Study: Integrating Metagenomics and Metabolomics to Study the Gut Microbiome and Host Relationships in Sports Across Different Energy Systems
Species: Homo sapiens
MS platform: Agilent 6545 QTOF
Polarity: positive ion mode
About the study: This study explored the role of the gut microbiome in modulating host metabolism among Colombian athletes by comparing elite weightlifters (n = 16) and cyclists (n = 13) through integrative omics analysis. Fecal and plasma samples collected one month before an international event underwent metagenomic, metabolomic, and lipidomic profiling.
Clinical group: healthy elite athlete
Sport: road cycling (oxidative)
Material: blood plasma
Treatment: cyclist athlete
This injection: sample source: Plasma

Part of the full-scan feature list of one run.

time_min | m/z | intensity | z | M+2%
16.78 | 776.605 | 2.4e3 | - | -
16.78 | 742.616 | 2.1e3 | - | -
16.78 | 719.578 | 1.9e3 | - | -
16.78 | 922.471 | 1.9e3 | - | -
16.78 | 742.642 | 1.6e3 | - | -
16.80 | 859.499 | 6.0e3 | - | -
16.80 | 540.447 | 6.0e3 | - | -
16.80 | 686.202 | 4.9e3 | - | -
16.80 | 776.578 | 4.2e3 | - | -
16.80 | 766.691 | 2.4e3 | - | -
16.80 | 177.112 | 2.2e3 | - | -
16.80 | 848.640 | 2.1e3 | - | -
16.80 | 305.139 | 1.9e3 | - | -
16.80 | 803.605 | 1.5e3 | - | -
16.82 | 567.420 | 4.4e3 | - | -
16.82 | 327.254 | 3.6e3 | - | -
16.82 | 488.396 | 3.3e3 | - | -
16.82 | 570.460 | 3.3e3 | - | -
16.82 | 505.425 | 3.1e3 | - | -
16.82 | 805.598 | 2.8e3 | - | -
16.82 | 647.342 | 2.0e3 | - | -
16.82 | 1000.288 | 1.9e3 | - | -
16.82 | 850.669 | 1.9e3 | - | -
16.82 | 107.085 | 1.9e3 | - | -
16.82 | 592.465 | 1.7e3 | - | -
16.83 | 607.392 | 5.7e3 | - | -
16.83 | 896.452 | 5.4e3 | - | -
16.83 | 858.648 | 3.3e3 | - | -
16.83 | 805.615 | 2.2e3 | - | -
16.83 | 930.490 | 2.1e3 | - | -
16.83 | 263.237 | 2.0e3 | - | -
16.83 | 95.086 | 1.8e3 | - | -
16.83 | 119.086 | 1.7e3 | - | -
16.85 | 685.204 | 5.4e3 | - | -
16.85 | 547.402 | 3.8e3 | - | -
16.85 | 543.402 | 3.0e3 | - | -
16.85 | 541.452 | 2.8e3 | - | -
16.85 | 933.512 | 2.5e3 | - | -
16.85 | 992.744 | 2.3e3 | - | -
16.85 | 593.428 | 2.0e3 | - | -
16.85 | 868.518 | 1.8e3 | - | -
16.85 | 852.501 | 1.8e3 | - | -
16.85 | 865.529 | 1.7e3 | - | -
16.87 | 666.465 | 5.4e3 | - | -
16.87 | 620.495 | 3.6e3 | - | -
16.87 | 687.201 | 2.2e3 | - | -
16.87 | 391.358 | 2.1e3 | - | -
16.87 | 680.618 | 1.7e3 | - | -
16.88 | 281.248 | 6.6e3 | - | -
16.88 | 752.560 | 4.8e3 | - | -
16.88 | 738.571 | 3.7e3 | 1 | -
16.88 | 701.411 | 3.6e3 | - | -
16.88 | 608.394 | 3.2e3 | - | -
16.88 | 580.500 | 2.4e3 | - | -
16.88 | 253.253 | 2.2e3 | - | -
16.88 | 721.507 | 2.1e3 | - | -
16.88 | 830.614 | 2.0e3 | - | -
16.88 | 957.685 | 1.9e3 | - | -
16.88 | 687.444 | 1.7e3 | - | -
16.90 | 758.222 | 7.3e3 | - | -
16.90 | 850.252 | 4.7e3 | 1 | 72
16.90 | 637.503 | 3.5e3 | - | -
16.90 | 756.664 | 2.2e3 | - | -
16.90 | 615.513 | 1.9e3 | - | -
16.90 | 950.476 | 1.9e3 | - | -
16.90 | 571.427 | 1.8e3 | - | -
16.90 | 675.509 | 1.7e3 | - | -
16.90 | 736.541 | 1.7e3 | - | -
16.92 | 584.474 | 5.7e3 | 1 | -
16.92 | 777.582 | 2.7e3 | - | -
16.92 | 283.263 | 2.2e3 | - | -
16.92 | 748.614 | 2.2e3 | - | -
16.93 | 591.460 | 6.3e3 | - | -
16.93 | 671.469 | 4.4e3 | 1 | -
16.93 | 588.520 | 3.5e3 | - | -
16.93 | 184.088 | 3.4e3 | - | -
16.93 | 902.463 | 3.2e3 | 1 | -
16.93 | 998.289 | 2.3e3 | 1 | -
16.93 | 699.596 | 1.9e3 | - | -
16.95 | 628.501 | 5.1e3 | 1 | -
16.95 | 773.652 | 2.8e3 | - | -
16.95 | 694.498 | 2.6e3 | - | -
16.95 | 818.511 | 2.4e3 | - | -
16.95 | 507.429 | 2.3e3 | - | -
16.95 | 587.448 | 2.1e3 | - | -
16.95 | 888.486 | 1.9e3 | - | -
16.97 | 584.424 | 8.2e3 | - | -
16.97 | 434.361 | 2.1e3 | - | -
16.97 | 750.599 | 2.0e3 | - | -
16.97 | 177.113 | 1.8e3 | - | -
16.97 | 1057.297 | 1.6e3 | - | -
16.97 | 978.761 | 1.6e3 | - | -
16.98 | 98.984 | 7.1e3 | - | -
16.98 | 797.590 | 6.9e3 | - | -
16.98 | 463.400 | 6.1e3 | - | -
16.98 | 569.424 | 4.6e3 | - | -
16.98 | 672.525 | 3.3e3 | - | -
16.98 | 233.154 | 2.3e3 | - | -
16.98 | 878.481 | 2.2e3 | - | -
16.98 | 844.622 | 2.0e3 | - | -
